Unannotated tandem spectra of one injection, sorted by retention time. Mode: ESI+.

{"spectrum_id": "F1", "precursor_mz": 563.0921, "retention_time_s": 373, "mz": [110.0634, 120.0881, 124.9517, 140.0760, 142.9352, 146.9852, 149.1404, 167.0553, 175.0396, 184.0754, 231.1713, 286.0023, 381.2296, 421.0215, 421.9966, 446.2664, 472.2845, 563.0898], "abundance": [3, 3, 3, 5, 5, 3, 3, 3, 4, 19, 4, 3, 3, 5, 3, 3, 4, 100]}

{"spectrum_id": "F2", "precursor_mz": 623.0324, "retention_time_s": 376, "mz": [184.0761, 233.1896, 269.9447, 283.0121, 290.9318, 331.9480, 351.9615, 393.9736, 413.9780, 415.9741, 455.9904, 457.9791, 475.9946, 477.9901, 540.0054, 541.0067, 558.0156, 623.0347], "abundance": [43, 6, 6, 6, 7, 13, 9, 19, 13, 17, 21, 5, 17, 31, 94, 18, 34, 100]}

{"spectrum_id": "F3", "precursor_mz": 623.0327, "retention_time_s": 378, "mz": [184.0730, 233.1889, 277.2130, 289.9424, 329.9563, 331.9537, 351.9559, 393.9701, 413.9744, 415.9676, 455.9906, 457.9833, 475.9959, 477.9893, 540.0060, 541.0096, 558.0180, 623.0330], "abundance": [100, 10, 8, 8, 7, 13, 9, 31, 18, 13, 17, 12, 24, 46, 96, 11, 38, 90]}

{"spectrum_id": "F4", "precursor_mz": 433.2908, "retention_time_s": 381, "mz": [167.0533, 184.0733, 189.1634, 311.2849, 312.2917, 326.9617, 327.9727, 328.9675, 344.9199, 344.9760, 345.9729, 346.9687, 359.0152, 363.9891, 400.9809, 418.9947, 431.2524, 433.2879], "abundance": [12, 12, 6, 7, 7, 12, 8, 7, 7, 100, 29, 25, 6, 6, 9, 8, 8, 60]}

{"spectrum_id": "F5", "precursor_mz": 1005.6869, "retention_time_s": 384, "mz": [104.1069, 184.0729, 506.3608, 524.3688, 525.3735, 526.3749, 546.3478], "abundance": [11, 24, 6, 100, 30, 6, 3]}

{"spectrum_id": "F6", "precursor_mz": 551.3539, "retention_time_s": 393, "mz": [104.1064, 124.9998, 127.0382, 171.0651, 184.0730, 185.0766, 199.0952, 207.9975, 341.3021, 367.3172, 425.2110, 461.2627, 462.2689, 532.3777, 551.3541], "abundance": [3, 1, 1, 1, 20, 1, 1, 1, 1, 1, 1, 1, 1, 1, 100]}

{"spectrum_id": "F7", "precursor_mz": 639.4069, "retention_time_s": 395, "mz": [125.0011, 184.0735, 185.0768, 363.2496, 637.1172, 639.4078], "abundance": [1, 34, 3, 2, 2, 100]}

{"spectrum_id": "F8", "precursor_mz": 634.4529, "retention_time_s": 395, "mz": [121.0661, 133.0863, 147.0816, 149.0960, 163.1125, 165.0937, 177.0917, 177.1118, 184.0733, 191.1097, 209.1159, 247.2056, 248.2082, 273.2162, 291.2318, 292.2298, 363.2433, 491.2849], "abundance": [23, 43, 20, 12, 8, 25, 9, 18, 100, 8, 18, 68, 16, 7, 65, 14, 11, 11]}

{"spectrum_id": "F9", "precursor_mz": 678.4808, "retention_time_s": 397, "mz": [104.1102, 121.0651, 133.0859, 135.0794, 136.0743, 147.0818, 149.0944, 163.1176, 165.0906, 177.1124, 184.0764, 247.2010, 248.2080, 291.1672, 291.2310, 292.2298, 363.2502, 661.4227], "abundance": [9, 20, 36, 13, 10, 24, 12, 12, 20, 39, 100, 57, 12, 10, 81, 18, 17, 12]}

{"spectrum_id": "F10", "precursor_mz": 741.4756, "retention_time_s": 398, "mz": [105.1078, 184.0507, 184.0750, 262.2321, 301.2115, 306.2420, 349.2664, 355.2596, 356.2672, 363.2492, 364.2593, 373.2700, 375.2369, 399.2469, 400.2324, 431.2784, 738.5348, 741.4761], "abundance": [1, 1, 5, 1, 1, 1, 1, 1, 1, 5, 1, 1, 1, 1, 1, 1, 1, 100]}

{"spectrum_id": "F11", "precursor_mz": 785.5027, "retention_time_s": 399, "mz": [104.1047, 146.9833, 177.1103, 184.0739, 185.0794, 211.1326, 261.2234, 270.9858, 306.2461, 341.3010, 363.2403, 421.2296, 465.2341, 781.5190, 783.4224, 783.4825, 783.5203, 785.5023], "abundance": [1, 1, 1, 25, 3, 1, 1, 1, 1, 1, 1, 2, 1, 1, 1, 1, 1, 100]}

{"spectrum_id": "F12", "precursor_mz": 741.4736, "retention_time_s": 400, "mz": [133.0844, 147.0820, 184.0725, 262.2233, 305.2471, 306.2513, 307.2457, 355.2669, 363.2504, 392.1562, 738.5203, 741.4764], "abundance": [1, 1, 3, 1, 1, 1, 1, 1, 1, 1, 1, 100]}

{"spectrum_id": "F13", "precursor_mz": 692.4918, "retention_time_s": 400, "mz": [133.0858, 147.0798, 149.0937, 165.0925, 177.1107, 184.0750, 191.1045, 209.1210, 221.1302, 261.2219, 262.2187, 287.2378, 305.2457, 306.2527, 349.2625, 675.4619, 676.4730, 692.5001], "abundance": [53, 30, 10, 32, 31, 100, 8, 21, 10, 93, 16, 12, 69, 14, 8, 14, 8, 9]}

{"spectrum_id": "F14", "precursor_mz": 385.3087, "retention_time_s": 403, "mz": [95.0881, 107.0875, 119.0859, 121.1026, 133.1034, 135.1164, 147.1163, 149.1322, 159.1213, 161.1308, 175.1494, 187.1478, 189.1623, 201.1635, 215.1798, 229.1954, 243.2089, 385.3036], "abundance": [43, 52, 52, 40, 74, 79, 87, 60, 38, 63, 43, 48, 44, 94, 100, 42, 47, 68]}

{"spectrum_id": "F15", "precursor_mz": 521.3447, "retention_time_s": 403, "mz": [104.1070, 125.0011, 127.0382, 155.0642, 171.0635, 184.0734, 185.0804, 243.1263, 258.1118, 339.2842, 341.3052, 381.1888, 421.2033, 521.3430], "abundance": [4, 1, 1, 1, 1, 28, 1, 1, 1, 1, 1, 2, 1, 100]}

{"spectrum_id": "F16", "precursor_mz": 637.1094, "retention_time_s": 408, "mz": [104.1105, 167.0506, 169.0518, 179.1159, 184.0737, 185.0739, 216.0980, 239.0908, 282.2773, 286.1373, 321.2224, 434.2394, 455.2675, 495.2359, 501.3524, 526.3329, 534.9676, 637.1114], "abundance": [4, 6, 4, 6, 93, 13, 4, 4, 9, 4, 5, 4, 4, 5, 6, 4, 5, 100]}

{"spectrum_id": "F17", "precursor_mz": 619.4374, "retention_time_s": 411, "mz": [165.0914, 184.0738, 204.9772, 269.9361, 289.9445, 331.9500, 351.9513, 393.9743, 413.9771, 415.9712, 455.9864, 457.9874, 475.9964, 477.9905, 540.0071, 541.0075, 558.0184, 619.4363], "abundance": [9, 2, 2, 2, 2, 4, 2, 5, 3, 6, 4, 2, 5, 10, 28, 2, 8, 100]}

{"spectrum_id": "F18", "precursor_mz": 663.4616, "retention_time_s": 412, "mz": [104.1108, 121.0856, 133.0835, 147.1191, 176.9960, 177.1120, 184.0724, 225.0129, 267.1553, 301.3330, 339.2807, 487.2603, 497.3559, 569.9655, 621.9867, 622.0356, 661.5032, 663.4651], "abundance": [4, 2, 2, 1, 2, 2, 31, 1, 1, 1, 2, 2, 1, 1, 2, 2, 1, 100]}

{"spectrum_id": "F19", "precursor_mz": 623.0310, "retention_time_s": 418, "mz": [184.0724, 269.9391, 289.9479, 290.9225, 331.9573, 351.9576, 393.9690, 413.9725, 415.9736, 455.9879, 457.9766, 475.9962, 477.9890, 540.0039, 541.0136, 558.0169, 559.0203, 623.0292], "abundance": [5, 6, 7, 5, 8, 9, 25, 15, 13, 21, 7, 23, 31, 100, 11, 28, 6, 75]}

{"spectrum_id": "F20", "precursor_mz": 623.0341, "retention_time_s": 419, "mz": [184.0727, 247.9322, 289.9373, 331.9555, 351.9593, 352.9444, 353.9505, 393.9724, 413.9809, 415.9664, 455.9850, 457.9835, 475.9952, 477.9873, 540.0066, 541.0077, 558.0173, 623.0338], "abundance": [17, 6, 8, 14, 9, 7, 6, 20, 19, 15, 22, 6, 26, 40, 100, 13, 36, 92]}

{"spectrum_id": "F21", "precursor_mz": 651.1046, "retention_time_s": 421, "mz": [167.0553, 169.0630, 184.0750, 185.0647, 192.0782, 195.0809, 197.0422, 230.1346, 302.2162, 344.9539, 347.2397, 420.9868, 459.2469, 467.4081, 478.9569, 592.2183, 622.0175, 651.1031], "abundance": [7, 4, 100, 5, 4, 4, 4, 4, 4, 7, 5, 5, 5, 4, 4, 5, 4, 90]}

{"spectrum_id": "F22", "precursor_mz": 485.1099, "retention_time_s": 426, "mz": [184.0706, 223.0636, 224.0594, 225.0476, 226.0166, 226.0462, 227.0392, 228.0260, 263.0551, 285.0251, 299.0594, 300.0638, 301.0633, 302.0598, 319.0651, 319.1163, 375.1668, 485.1096], "abundance": [9, 13, 4, 22, 2, 7, 10, 2, 2, 4, 5, 7, 19, 7, 2, 6, 5, 100]}

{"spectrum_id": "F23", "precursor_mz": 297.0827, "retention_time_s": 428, "mz": [97.0855, 121.1037, 125.1271, 133.1054, 213.1511, 225.0437, 227.0246, 247.0058, 248.9804, 265.0225, 266.9963, 268.0066, 268.9973, 281.0473, 282.0461, 283.0297, 284.0318, 285.0270], "abundance": [6, 10, 7, 8, 7, 48, 17, 13, 12, 36, 71, 20, 10, 19, 15, 100, 23, 23]}

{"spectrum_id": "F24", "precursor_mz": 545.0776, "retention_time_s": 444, "mz": [104.1084, 120.9604, 135.1170, 167.0571, 341.2967, 342.3014, 402.9912, 420.9849, 421.9963, 422.9710, 461.2610, 462.2606, 478.3034, 485.2641, 487.2358, 487.2859, 543.3588, 545.0747], "abundance": [16, 6, 7, 6, 10, 9, 7, 8, 15, 6, 12, 9, 6, 10, 8, 20, 6, 100]}

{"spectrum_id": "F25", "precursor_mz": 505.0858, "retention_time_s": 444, "mz": [104.1043, 147.0639, 149.0447, 167.0559, 168.0560, 184.0744, 225.0409, 344.9835, 384.9504, 400.9791, 401.9763, 402.9692, 403.9695, 404.9562, 418.9931, 419.9929, 420.9922, 421.9908], "abundance": [3, 3, 11, 52, 5, 4, 5, 4, 3, 22, 9, 21, 5, 5, 100, 30, 22, 5]}

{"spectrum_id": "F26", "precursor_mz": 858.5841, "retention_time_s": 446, "mz": [184.0733, 185.0746, 415.0351, 675.4786, 675.5210, 676.5286, 677.4813, 799.5103, 800.5095, 842.5930, 858.5824], "abundance": [100, 7, 4, 11, 23, 10, 2, 13, 7, 2, 10]}

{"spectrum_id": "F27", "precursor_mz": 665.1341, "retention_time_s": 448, "mz": [104.0978, 135.0040, 154.1326, 173.0096, 182.0985, 184.0714, 200.9503, 339.2798, 345.2341, 347.2552, 348.2576, 349.2682, 351.2361, 351.2798, 622.0359, 662.4008, 663.4584, 665.1400], "abundance": [3, 3, 3, 3, 3, 24, 3, 8, 6, 13, 3, 6, 5, 3, 5, 3, 4, 100]}

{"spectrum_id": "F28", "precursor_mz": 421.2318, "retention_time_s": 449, "mz": [98.9877, 141.1063, 146.9834, 155.0097, 184.0754, 203.0377, 221.0553, 222.0554, 287.0074, 321.0811, 321.1439, 322.1246, 322.1496, 331.2053, 401.3344, 419.2839, 419.3682, 421.2299], "abundance": [15, 7, 78, 20, 36, 27, 62, 12, 17, 10, 100, 10, 19, 10, 8, 10, 7, 97]}

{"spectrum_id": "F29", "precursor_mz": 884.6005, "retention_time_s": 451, "mz": [146.9835, 184.0734, 697.4801, 699.5161, 700.5165, 701.5339, 702.5389, 703.5338, 704.5139, 821.4977, 823.5151, 824.5105, 825.5255, 826.5291, 827.5378, 828.5374, 882.5897, 884.5977], "abundance": [2, 8, 2, 17, 9, 100, 43, 11, 2, 2, 13, 7, 69, 32, 9, 3, 7, 48]}

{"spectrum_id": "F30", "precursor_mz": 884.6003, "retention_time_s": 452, "mz": [184.0735, 699.5156, 700.5218, 701.5287, 702.5370, 703.5451, 704.5361, 823.5156, 824.5042, 825.3716, 825.5266, 826.3996, 826.5253, 827.4359, 827.5279, 882.5190, 882.5996, 884.5997], "abundance": [17, 13, 6, 100, 42, 13, 3, 9, 4, 4, 67, 3, 31, 3, 8, 3, 5, 32]}

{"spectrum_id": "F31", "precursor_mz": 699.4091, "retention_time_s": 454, "mz": [120.9695, 124.9995, 157.1088, 184.0748, 216.1872, 245.1023, 264.2419, 301.1225, 301.2021, 347.2604, 365.3091, 387.3077, 407.1530, 415.0598, 464.2519, 478.0628, 696.3654, 699.4072], "abundance": [3, 2, 1, 21, 1, 2, 2, 2, 2, 2, 2, 2, 1, 1, 1, 1, 2, 100]}

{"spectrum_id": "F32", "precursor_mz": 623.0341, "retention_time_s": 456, "mz": [184.0745, 289.9432, 331.9536, 351.9574, 352.9450, 393.9717, 413.9768, 415.9726, 455.9857, 475.9941, 477.9927, 540.0064, 541.0055, 558.0106, 620.0989, 621.0936, 621.4465, 623.0317], "abundance": [10, 7, 15, 9, 7, 13, 16, 11, 25, 21, 29, 100, 14, 24, 18, 21, 10, 90]}

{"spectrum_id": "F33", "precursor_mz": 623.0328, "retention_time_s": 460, "mz": [289.9449, 329.9607, 331.9494, 351.9593, 393.9713, 413.9737, 415.9723, 455.9933, 457.9870, 475.9971, 477.9890, 540.0033, 541.0046, 558.0115, 620.0936, 621.1132, 621.4351, 623.0318], "abundance": [10, 8, 10, 10, 24, 15, 17, 15, 7, 17, 36, 93, 10, 22, 7, 14, 25, 100]}

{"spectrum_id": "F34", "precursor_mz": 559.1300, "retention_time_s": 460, "mz": [223.0611, 224.0668, 225.0138, 225.0483, 226.0465, 227.0423, 268.9963, 285.0023, 286.0076, 287.0027, 299.0632, 300.0666, 301.0570, 355.0558, 356.0711, 357.0639, 358.0687, 559.1309], "abundance": [3, 2, 2, 4, 2, 2, 1, 2, 2, 2, 2, 4, 4, 2, 2, 4, 2, 100]}

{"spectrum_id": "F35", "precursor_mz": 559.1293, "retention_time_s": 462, "mz": [223.0679, 224.0418, 224.0660, 225.0469, 226.0527, 227.0406, 285.0118, 286.0026, 287.0027, 288.0042, 299.0610, 300.0648, 301.0626, 302.0616, 305.0100, 357.0661, 358.0638, 559.1287], "abundance": [3, 1, 2, 4, 3, 5, 2, 1, 3, 1, 3, 3, 4, 2, 1, 3, 1, 100]}

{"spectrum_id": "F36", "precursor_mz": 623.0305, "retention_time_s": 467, "mz": [289.9429, 329.9545, 331.9523, 351.9620, 393.9738, 413.9713, 415.9756, 445.3669, 455.9864, 475.9573, 475.9937, 477.9902, 540.0076, 541.0134, 558.0167, 620.1032, 621.0950, 623.0336], "abundance": [12, 11, 15, 11, 25, 15, 12, 15, 11, 9, 20, 38, 94, 12, 37, 16, 18, 100]}

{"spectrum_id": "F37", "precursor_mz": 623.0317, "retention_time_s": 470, "mz": [291.9364, 331.9481, 351.9610, 352.9521, 353.9560, 393.9699, 413.9749, 415.9643, 455.9837, 456.9909, 475.9908, 477.9860, 540.0032, 541.0114, 558.0154, 620.0904, 621.0954, 623.0298], "abundance": [8, 16, 13, 7, 11, 28, 26, 19, 28, 7, 27, 48, 100, 17, 31, 12, 13, 88]}

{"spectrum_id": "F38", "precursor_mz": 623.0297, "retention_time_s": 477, "mz": [264.2672, 265.2733, 331.9514, 351.9525, 353.9686, 388.1181, 393.9726, 413.9767, 415.9659, 455.9874, 457.9790, 475.9560, 475.9907, 477.9851, 540.0060, 541.0002, 558.0147, 623.0312], "abundance": [43, 12, 16, 13, 11, 17, 36, 17, 10, 23, 10, 12, 20, 46, 100, 14, 35, 82]}

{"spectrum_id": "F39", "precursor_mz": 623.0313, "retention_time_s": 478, "mz": [184.0690, 264.2676, 265.2735, 331.9504, 347.0928, 351.9648, 388.1234, 393.9687, 413.9686, 415.9729, 455.9883, 475.9859, 477.9899, 540.0039, 541.0097, 558.0171, 621.0966, 623.0333], "abundance": [9, 31, 10, 17, 8, 13, 12, 27, 17, 18, 23, 13, 48, 100, 14, 37, 8, 93]}

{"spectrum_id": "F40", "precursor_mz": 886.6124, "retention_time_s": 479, "mz": [98.0882, 146.9834, 184.0716, 185.0775, 226.9544, 421.2386, 525.3412, 701.5539, 703.4337, 703.5506, 704.5534, 705.5482, 825.5357, 827.5423, 828.5466, 829.5430, 884.5995, 886.6163], "abundance": [5, 5, 100, 10, 7, 7, 11, 5, 8, 75, 39, 7, 5, 34, 15, 9, 7, 30]}

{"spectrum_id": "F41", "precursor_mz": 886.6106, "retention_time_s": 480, "mz": [184.0730, 216.9395, 270.9769, 329.2375, 418.9927, 525.3337, 701.5302, 703.5403, 704.5547, 825.5107, 827.4127, 827.5423, 828.5419, 829.5325, 829.5655, 882.5773, 883.5828, 886.6153], "abundance": [100, 9, 7, 7, 6, 8, 6, 56, 48, 9, 8, 79, 52, 8, 10, 10, 7, 50]}

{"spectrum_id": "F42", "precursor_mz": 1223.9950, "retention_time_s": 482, "mz": [423.3206, 424.3242, 425.3290, 441.3316, 442.3366, 464.3490, 823.6552, 824.6582], "abundance": [100, 29, 4, 30, 8, 3, 6, 4]}

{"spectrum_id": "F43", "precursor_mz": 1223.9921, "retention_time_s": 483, "mz": [423.3200, 424.3245, 425.3270, 441.3303, 442.3367, 464.3508, 823.6556, 824.6584], "abundance": [100, 29, 4, 30, 9, 4, 4, 2]}

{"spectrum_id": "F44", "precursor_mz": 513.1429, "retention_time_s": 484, "mz": [97.1011, 169.0622, 225.0490, 228.0003, 256.2681, 283.0452, 283.2654, 284.2578, 320.3274, 341.3113, 361.0052, 361.0357, 362.0267, 374.0479, 445.2649, 510.3041, 510.3766, 513.1445], "abundance": [3, 6, 9, 3, 14, 5, 6, 5, 4, 4, 7, 5, 7, 3, 3, 3, 4, 100]}

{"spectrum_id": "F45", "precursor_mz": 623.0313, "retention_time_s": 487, "mz": [289.9462, 290.9262, 331.9516, 351.9666, 373.9560, 393.9665, 413.9674, 415.9734, 455.9764, 475.9934, 477.9851, 478.9806, 539.8898, 540.0027, 541.0110, 558.0146, 621.0861, 623.0331], "abundance": [18, 11, 15, 11, 8, 28, 10, 16, 19, 26, 49, 8, 11, 100, 14, 39, 10, 79]}

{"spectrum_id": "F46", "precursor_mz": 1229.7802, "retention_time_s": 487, "mz": [144.0631, 168.0611, 186.0746, 204.0861, 205.0827, 264.2592, 366.1444, 520.5071, 521.5075, 522.5189, 523.4957, 523.5373, 540.5316, 541.5412, 542.5271, 682.5781, 844.6199, 1006.6503], "abundance": [4, 5, 9, 100, 6, 6, 12, 24, 10, 22, 3, 6, 68, 30, 5, 4, 3, 3]}

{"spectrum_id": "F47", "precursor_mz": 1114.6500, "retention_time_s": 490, "mz": [184.0699, 216.1374, 264.2662, 1046.2344, 1046.4233, 1046.5001, 1046.6584, 1047.4208, 1047.4829, 1047.6539, 1048.6764, 1049.6771, 1068.6387, 1068.7012, 1069.6383, 1069.6884, 1070.6340, 1113.0529], "abundance": [4, 3, 3, 3, 4, 5, 100, 3, 4, 47, 19, 7, 12, 7, 8, 8, 3, 4]}

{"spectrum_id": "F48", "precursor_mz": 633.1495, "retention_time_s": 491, "mz": [109.0647, 167.0548, 184.0721, 223.0627, 225.0582, 226.9475, 227.0394, 264.2699, 300.0618, 302.0429, 305.0180, 357.0679, 360.0312, 364.2399, 454.3777, 630.4357, 631.4235, 633.1548], "abundance": [1, 2, 3, 2, 3, 1, 2, 2, 1, 2, 1, 2, 1, 1, 1, 1, 1, 100]}

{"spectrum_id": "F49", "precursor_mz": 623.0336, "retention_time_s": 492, "mz": [245.9328, 264.2723, 287.9486, 290.9243, 331.9565, 393.9590, 413.9707, 415.9742, 455.9872, 476.0022, 477.9990, 478.9936, 540.0030, 541.0076, 558.0204, 559.0032, 602.0269, 623.0315], "abundance": [13, 21, 9, 9, 18, 23, 14, 10, 21, 24, 40, 9, 100, 22, 43, 8, 8, 97]}

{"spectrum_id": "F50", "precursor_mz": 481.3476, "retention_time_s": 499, "mz": [104.0832, 107.0905, 137.0648, 149.1403, 162.9202, 177.1337, 184.0598, 213.0031, 294.3190, 336.3552, 341.2979, 437.2538, 481.3480], "abundance": [5, 5, 5, 5, 5, 5, 5, 5, 5, 5, 5, 6, 100]}

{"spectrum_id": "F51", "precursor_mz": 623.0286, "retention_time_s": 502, "mz": [289.9448, 331.9567, 333.9438, 391.9811, 393.9779, 413.9850, 415.9707, 455.9797, 475.9963, 477.9925, 478.9891, 540.0035, 541.0059, 558.0212, 619.4572, 620.4523, 621.4688, 623.0364], "abundance": [10, 9, 8, 9, 22, 19, 17, 22, 22, 38, 10, 100, 17, 28, 18, 20, 9, 82]}

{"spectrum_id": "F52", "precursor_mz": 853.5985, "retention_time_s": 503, "mz": [135.0058, 146.9832, 158.9666, 184.0243, 184.0727, 251.0022, 270.9638, 310.9310, 350.1597, 378.9165, 447.0581, 500.3033, 667.5143, 668.5117, 712.5664, 735.4554, 784.5443, 853.5970], "abundance": [2, 3, 2, 2, 14, 2, 2, 2, 2, 5, 2, 2, 3, 2, 2, 2, 2, 100]}

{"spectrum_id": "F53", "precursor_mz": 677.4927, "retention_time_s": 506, "mz": [127.0356, 135.0056, 171.0661, 184.0732, 185.0738, 188.0691, 199.0876, 200.9514, 215.0293, 215.0885, 218.0770, 270.9618, 292.2347, 674.4720, 674.5501, 675.4811, 675.5694, 677.4963], "abundance": [1, 1, 1, 6, 1, 1, 1, 3, 1, 1, 1, 1, 1, 1, 1, 3, 1, 100]}

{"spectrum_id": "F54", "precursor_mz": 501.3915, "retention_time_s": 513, "mz": [117.0689, 158.9627, 184.8893, 185.8873, 226.9497, 419.0004, 453.2477, 456.3974, 498.3417, 499.4570, 501.3892], "abundance": [4, 14, 16, 4, 16, 4, 6, 4, 4, 4, 100]}

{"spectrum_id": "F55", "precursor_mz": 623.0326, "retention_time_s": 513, "mz": [204.9756, 226.9414, 289.9441, 331.9472, 351.9592, 393.9726, 395.9721, 413.9718, 413.9948, 415.9635, 455.9882, 475.9924, 477.9895, 539.9296, 540.0073, 541.0255, 558.0118, 623.0300], "abundance": [11, 13, 12, 14, 15, 21, 12, 12, 12, 13, 23, 25, 39, 12, 79, 10, 33, 100]}

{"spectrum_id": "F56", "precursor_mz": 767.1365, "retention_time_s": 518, "mz": [134.9982, 146.9857, 158.9506, 184.0748, 200.9452, 226.9473, 327.3008, 341.2862, 360.3207, 362.9192, 498.9059, 627.5214, 707.4080, 707.4775, 711.5433, 764.5379, 765.5506, 767.1398], "abundance": [6, 6, 5, 33, 8, 26, 7, 7, 5, 6, 5, 5, 5, 5, 5, 5, 45, 100]}

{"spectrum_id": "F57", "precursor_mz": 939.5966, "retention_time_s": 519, "mz": [158.9641, 184.0759, 219.1776, 226.9497, 661.3984, 662.4036, 937.5278, 937.5884, 939.5964], "abundance": [1, 1, 1, 1, 1, 1, 1, 2, 100]}

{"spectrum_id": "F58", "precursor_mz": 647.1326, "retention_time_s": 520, "mz": [95.0630, 135.0046, 155.0705, 184.8957, 190.9134, 200.0912, 218.9086, 252.8801, 263.0902, 421.9902, 509.3347, 510.2553, 532.3078, 576.5272, 644.4792, 645.3939, 645.4983, 647.1377], "abundance": [9, 11, 17, 12, 10, 9, 10, 13, 10, 11, 9, 10, 15, 12, 10, 10, 20, 100]}

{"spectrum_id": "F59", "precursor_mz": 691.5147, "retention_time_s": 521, "mz": [111.0389, 158.9631, 184.0733, 185.0789, 200.9498, 216.9224, 218.9121, 226.9498, 284.9234, 310.9026, 336.9280, 411.0864, 420.8819, 626.5233, 688.4984, 689.4726, 689.5677, 691.5110], "abundance": [3, 6, 62, 3, 2, 7, 5, 8, 2, 3, 3, 3, 2, 3, 2, 3, 3, 100]}

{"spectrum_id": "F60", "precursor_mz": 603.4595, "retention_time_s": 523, "mz": [112.1125, 135.0008, 140.0800, 158.9629, 169.0505, 200.9482, 201.1131, 226.9546, 244.9911, 277.2145, 321.1764, 461.2593, 462.2738, 601.0872, 601.1799, 601.2799, 601.3513, 603.4560], "abundance": [2, 4, 3, 4, 2, 4, 3, 5, 3, 3, 3, 4, 3, 4, 45, 4, 7, 100]}

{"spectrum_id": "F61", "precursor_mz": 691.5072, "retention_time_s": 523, "mz": [111.0310, 124.9954, 137.0613, 158.9684, 184.0725, 185.0788, 190.9240, 200.9199, 200.9506, 216.9221, 218.9195, 226.9507, 296.9005, 362.9264, 378.8965, 421.2505, 689.4969, 691.5096], "abundance": [3, 4, 3, 8, 58, 7, 3, 4, 4, 5, 5, 16, 4, 4, 3, 4, 7, 100]}

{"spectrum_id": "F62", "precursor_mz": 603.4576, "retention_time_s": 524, "mz": [111.0399, 170.0878, 173.1363, 184.0598, 192.9233, 200.9495, 201.1613, 226.9530, 301.2171, 341.3167, 397.3027, 477.3039, 557.4540, 560.2888, 600.4800, 601.1856, 601.4413, 603.4633], "abundance": [5, 5, 3, 5, 4, 15, 4, 6, 4, 4, 4, 4, 3, 4, 6, 32, 4, 100]}

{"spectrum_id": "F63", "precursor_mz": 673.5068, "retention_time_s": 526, "mz": [111.0415, 158.9610, 184.0754, 200.8982, 200.9516, 216.9137, 253.0482, 335.1941, 335.2216, 336.2288, 336.9250, 339.2826, 383.3352, 533.3408, 603.4142, 670.4227, 671.4971, 673.5002], "abundance": [5, 6, 11, 5, 21, 6, 5, 6, 18, 7, 6, 6, 5, 7, 5, 6, 7, 100]}

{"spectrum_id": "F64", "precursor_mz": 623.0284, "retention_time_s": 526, "mz": [158.9661, 200.9519, 216.9228, 226.9519, 331.9396, 351.9632, 353.9525, 393.9684, 395.9708, 413.9798, 415.9713, 455.9837, 475.9908, 477.9862, 540.0061, 540.9948, 558.0062, 623.0317], "abundance": [15, 12, 14, 13, 12, 12, 13, 28, 11, 18, 21, 32, 21, 36, 100, 10, 29, 90]}

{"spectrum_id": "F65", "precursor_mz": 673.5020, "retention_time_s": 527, "mz": [135.0104, 184.0729, 184.8898, 200.9499, 201.9531, 226.9506, 260.9721, 294.9410, 335.2018, 335.2282, 336.2285, 339.2859, 391.2425, 467.3869, 471.3447, 559.3574, 671.4709, 673.4993], "abundance": [9, 14, 5, 36, 5, 12, 6, 8, 11, 8, 5, 9, 9, 6, 7, 5, 6, 100]}

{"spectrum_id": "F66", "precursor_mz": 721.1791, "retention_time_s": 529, "mz": [134.9886, 174.9545, 184.0758, 185.0802, 200.9577, 226.9512, 244.9806, 310.9327, 320.8632, 336.8935, 378.8716, 378.9174, 446.8850, 449.9532, 594.5112, 717.5369, 718.5294, 719.5656], "abundance": [17, 13, 100, 16, 39, 41, 21, 26, 11, 13, 14, 16, 16, 15, 11, 20, 11, 20]}

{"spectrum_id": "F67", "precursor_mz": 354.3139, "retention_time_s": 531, "mz": [143.0723, 144.0810, 156.0843, 161.1313, 217.0785, 352.2346, 354.3128], "abundance": [4, 7, 4, 4, 4, 4, 100]}

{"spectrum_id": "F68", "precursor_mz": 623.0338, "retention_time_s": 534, "mz": [149.0623, 158.9675, 200.9537, 216.9222, 226.9510, 247.9298, 289.9423, 393.9660, 413.9802, 415.9823, 429.3387, 455.9759, 475.9842, 477.9813, 540.0052, 541.0030, 558.0215, 620.4996], "abundance": [11, 14, 13, 36, 27, 13, 11, 28, 11, 14, 20, 13, 19, 35, 100, 16, 20, 14]}

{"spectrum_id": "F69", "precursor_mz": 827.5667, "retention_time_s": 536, "mz": [146.9877, 184.0697, 216.9234, 226.9511, 243.2162, 264.2694, 311.9481, 362.9158, 387.3056, 411.3185, 421.2133, 561.2205, 641.5019, 643.4655, 765.5301, 824.5750, 825.5674, 827.5694], "abundance": [7, 44, 8, 9, 6, 5, 5, 8, 6, 6, 6, 6, 7, 6, 6, 6, 10, 100]}

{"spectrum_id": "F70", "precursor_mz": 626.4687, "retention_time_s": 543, "mz": [158.9637, 200.9601, 216.9225, 217.9309, 218.9160, 226.9501, 269.1642, 494.2734, 536.3400, 540.9905, 558.0327, 558.4822, 559.3590, 559.4047, 559.4875, 560.4888, 623.0210, 624.0338], "abundance": [11, 6, 17, 4, 4, 14, 3, 3, 3, 4, 3, 100, 6, 5, 47, 9, 13, 4]}

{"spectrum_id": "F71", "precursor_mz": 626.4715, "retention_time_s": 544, "mz": [158.9707, 175.9581, 200.9529, 216.9238, 218.9104, 226.9526, 257.0930, 422.2377, 511.2823, 558.4839, 559.4307, 559.4894, 560.4892, 578.5190, 622.9886, 623.0425, 623.4387, 624.0308], "abundance": [9, 4, 7, 11, 10, 19, 4, 5, 5, 100, 12, 33, 15, 4, 6, 11, 5, 11]}

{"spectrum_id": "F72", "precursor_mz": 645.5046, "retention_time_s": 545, "mz": [135.0037, 216.9240, 223.1288, 263.1598, 264.1629, 361.2268, 363.2492, 364.2525, 365.2534, 559.4872, 576.4070, 576.4979, 578.4522, 578.5089, 579.5107, 643.4261, 643.4851, 645.5031], "abundance": [4, 5, 9, 28, 6, 6, 100, 12, 6, 5, 4, 12, 5, 17, 5, 9, 20, 47]}

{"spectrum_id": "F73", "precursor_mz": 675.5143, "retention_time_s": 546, "mz": [109.1055, 111.1165, 161.1231, 184.0716, 200.9491, 201.1674, 203.1801, 216.9234, 218.8992, 218.9270, 226.9505, 308.2240, 335.2173, 337.2228, 369.3436, 391.2507, 606.4568, 675.5101], "abundance": [9, 9, 10, 15, 49, 11, 10, 8, 9, 9, 14, 14, 18, 8, 26, 22, 9, 100]}

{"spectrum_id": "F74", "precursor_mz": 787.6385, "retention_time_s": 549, "mz": [146.9826, 158.9645, 184.0760, 185.0629, 226.9514, 264.8461, 312.9643, 361.3145, 399.3106, 405.3077, 406.3145, 407.2618, 407.3143, 423.3250, 601.5149, 666.4709, 785.3098, 785.5911], "abundance": [6, 17, 100, 8, 21, 5, 10, 5, 5, 75, 42, 5, 9, 14, 5, 6, 7, 5]}

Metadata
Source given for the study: animalia
Acquired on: maXis
Preparation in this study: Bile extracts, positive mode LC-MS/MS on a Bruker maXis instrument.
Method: positive mode LC-MS/MS, maXis
Material: bile
Project: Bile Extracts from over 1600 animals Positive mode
